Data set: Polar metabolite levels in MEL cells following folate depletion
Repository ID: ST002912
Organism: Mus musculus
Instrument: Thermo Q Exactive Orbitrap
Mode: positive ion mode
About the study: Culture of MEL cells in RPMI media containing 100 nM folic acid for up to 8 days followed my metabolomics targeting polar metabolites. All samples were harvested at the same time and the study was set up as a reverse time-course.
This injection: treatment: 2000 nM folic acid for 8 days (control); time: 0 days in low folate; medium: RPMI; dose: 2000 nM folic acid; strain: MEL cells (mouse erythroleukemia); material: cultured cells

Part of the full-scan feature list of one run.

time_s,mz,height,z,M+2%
515,260.171,4.5e5,1,10
515,174.087,4.2e5,-,-
515,194.085,3.8e5,-,-
515,285.083,2.5e5,-,-
515,137.046,2.4e5,-,-
515,248.016,2.4e5,-,-
515,147.076,2.3e5,-,-
515,246.073,2.1e5,-,-
515,207.061,2.1e5,-,-
515,286.076,2.0e5,-,-
515,395.159,2.0e5,-,-
515,222.998,1.8e5,-,-
515,235.092,1.7e5,-,-
515,190.071,1.6e5,-,-
515,218.042,1.3e5,-,-
515,289.048,1.1e5,-,-
515,384.149,1.1e5,-,-
515,340.248,1.0e5,-,-
515,330.140,9.6e4,-,-
515,344.206,9.2e4,-,-
515,252.118,9.0e4,-,-
515,264.119,7.9e4,-,-
515,336.326,6.6e4,-,-
515,256.139,5.7e4,-,-
516,350.101,2.7e5,1,-
516,288.055,9.7e4,-,-
516,310.310,8.0e4,1,-
516,341.081,6.0e4,-,-
516,336.022,5.6e4,-,-
517,258.044,5.9e5,-,-
517,308.091,5.0e5,1,-
517,191.066,4.1e5,-,-
517,401.214,3.7e5,-,-
517,314.034,3.2e5,-,-
517,144.029,2.8e5,-,-
517,322.106,2.5e5,-,-
517,215.016,2.3e5,-,-
517,313.983,2.3e5,-,-
517,122.027,1.9e5,-,-
517,233.026,1.8e5,-,-
517,173.056,1.8e5,-,-
517,162.040,1.3e5,-,-
517,80.948,1.2e5,-,-
517,257.048,1.2e5,-,-
517,140.995,1.1e5,-,-
517,359.092,1.1e5,-,-
517,345.002,1.1e5,-,-
517,313.050,1.0e5,-,-
517,236.113,9.1e4,-,-
517,234.108,8.5e4,-,-
517,221.077,8.0e4,-,-
517,256.102,7.6e4,-,-
517,313.038,7.6e4,-,-
517,410.022,7.3e4,-,-
517,271.226,6.2e4,-,-
517,312.986,6.0e4,-,-
517,340.348,5.8e4,-,-
519,332.044,1.4e5,-,-
520,360.140,3.6e5,-,-
520,330.102,2.6e5,1,-
520,230.113,1.9e5,-,-
520,168.961,1.8e5,-,-
520,219.061,1.4e5,-,-
520,248.113,1.2e5,-,-
520,175.024,1.2e5,-,-
520,346.124,1.2e5,1,-
520,722.015,1.0e5,-,-
520,392.011,7.7e4,-,-
520,124.039,7.5e4,-,-
520,265.103,6.3e4,-,-
522,132.065,2.7e5,-,-
522,718.020,2.0e5,-,-
522,362.101,1.9e5,-,-
522,226.055,1.7e5,-,-
522,720.018,1.6e5,-,-
522,716.023,1.6e5,-,-
522,158.981,9.5e4,-,-
522,474.103,9.5e4,-,-
522,240.142,8.7e4,-,-
522,341.008,7.4e4,-,-
522,329.106,6.8e4,-,-
522,296.023,6.8e4,-,-
522,275.135,5.9e4,-,-
524,276.191,8.1e5,1,-
524,148.060,7.8e5,-,-
524,301.074,2.9e5,-,-
524,156.984,2.4e5,-,-
524,723.051,1.9e5,-,-
524,215.066,1.9e5,-,-
524,224.093,1.8e5,-,-
524,157.013,1.7e5,-,-
524,337.160,1.7e5,1,-
524,170.958,1.4e5,-,-
524,117.954,1.3e5,-,-
524,290.002,8.8e4,-,-
524,733.995,7.9e4,-,-
525,332.146,3.1e5,-,-
525,361.143,7.1e4,-,-
527,289.041,3.7e5,-,-
527,605.061,3.3e5,-,-
527,147.029,2.4e5,-,-
527,269.976,2.2e5,-,-
527,79.006,2.1e5,-,-
527,79.449,2.0e5,-,-
527,556.052,1.9e5,-,-
527,380.048,1.4e5,-,-
527,339.047,1.3e5,-,-
527,720.054,1.2e5,-,-
527,341.044,8.4e4,-,-
527,416.225,7.8e4,-,-
527,549.137,7.4e4,-,-
527,300.644,7.3e4,-,-
527,398.109,6.8e4,-,-
527,386.146,5.5e4,-,-
529,181.037,5.6e5,-,-
529,85.028,4.7e5,-,-
529,162.076,4.5e5,-,-
529,656.068,1.6e5,-,-
529,603.064,1.4e5,-,-
529,343.005,1.4e5,-,-
529,263.146,1.3e5,-,-
530,447.050,2.1e5,-,-
530,316.055,1.3e5,-,-
531,258.001,8.1e5,-,-
531,74.060,7.0e5,-,-
531,333.569,6.1e5,-,-
531,395.047,5.7e5,-,-
531,503.050,5.1e5,-,-
531,226.128,5.0e5,-,-
531,144.065,4.6e5,-,-
531,344.041,4.5e5,-,-
531,339.344,4.3e5,-,-
531,292.102,4.2e5,-,-
531,79.007,3.8e5,-,-
531,607.059,3.5e5,-,-
531,330.139,3.1e5,-,-
531,662.059,3.0e5,-,-
531,258.067,2.9e5,-,-
531,258.148,2.8e5,-,-
531,466.057,2.5e5,-,-
531,397.044,2.0e5,-,-
531,79.673,1.9e5,-,-
531,78.784,1.4e5,-,-
533,145.049,7.8e5,-,-
533,552.060,7.8e5,-,-
533,257.969,7.6e5,-,-
533,269.094,6.0e5,-,-
533,107.065,5.9e5,-,-
533,86.096,5.6e5,-,-
533,258.075,5.5e5,-,-
533,79.229,4.6e5,-,-
533,495.062,4.3e5,-,-
533,389.056,4.3e5,-,-
533,450.047,4.2e5,-,-
533,79.451,3.8e5,-,-
533,79.228,2.9e5,-,-
533,270.110,2.4e5,-,-
534,414.064,2.6e5,-,-
536,164.085,8.1e5,-,-
536,332.033,3.1e5,-,-
538,133.062,7.4e5,-,-
538,256.199,6.5e5,-,-
538,422.050,5.8e5,-,-
538,115.957,5.7e5,-,-
538,318.076,5.4e5,-,-
538,526.198,4.3e5,-,-
538,549.136,4.2e5,-,-
538,166.063,3.8e5,-,-
538,388.080,3.6e5,-,-
538,518.038,3.2e5,-,-
538,178.059,3.1e5,-,-
538,397.646,3.0e5,-,-
538,475.149,2.5e5,-,-
538,387.084,2.4e5,-,-
539,261.174,6.0e5,-,-
539,457.125,4.8e5,-,-
540,768.121,7.7e5,-,-
540,343.153,7.5e5,-,-
540,396.157,7.5e5,-,-
540,469.197,6.3e5,-,-
540,522.201,4.8e5,-,-
540,257.834,4.1e5,-,-
540,273.094,3.8e5,-,-
540,468.140,3.5e5,-,-
540,457.140,3.2e5,-,-
540,524.136,2.2e5,-,-
542,277.083,7.9e5,-,-
542,384.065,4.3e5,-,-
542,202.180,4.2e5,-,-
542,135.095,4.0e5,-,-
542,386.168,3.6e5,-,-
542,491.179,2.4e5,-,-
542,115.123,2.4e5,-,-
542,320.114,1.8e5,-,-
543,405.208,4.3e5,-,-
545,696.141,7.9e5,1,-
545,258.000,6.9e5,-,-
545,89.107,5.3e5,-,-
545,72.081,3.6e5,-,-
545,172.116,2.8e5,-,-
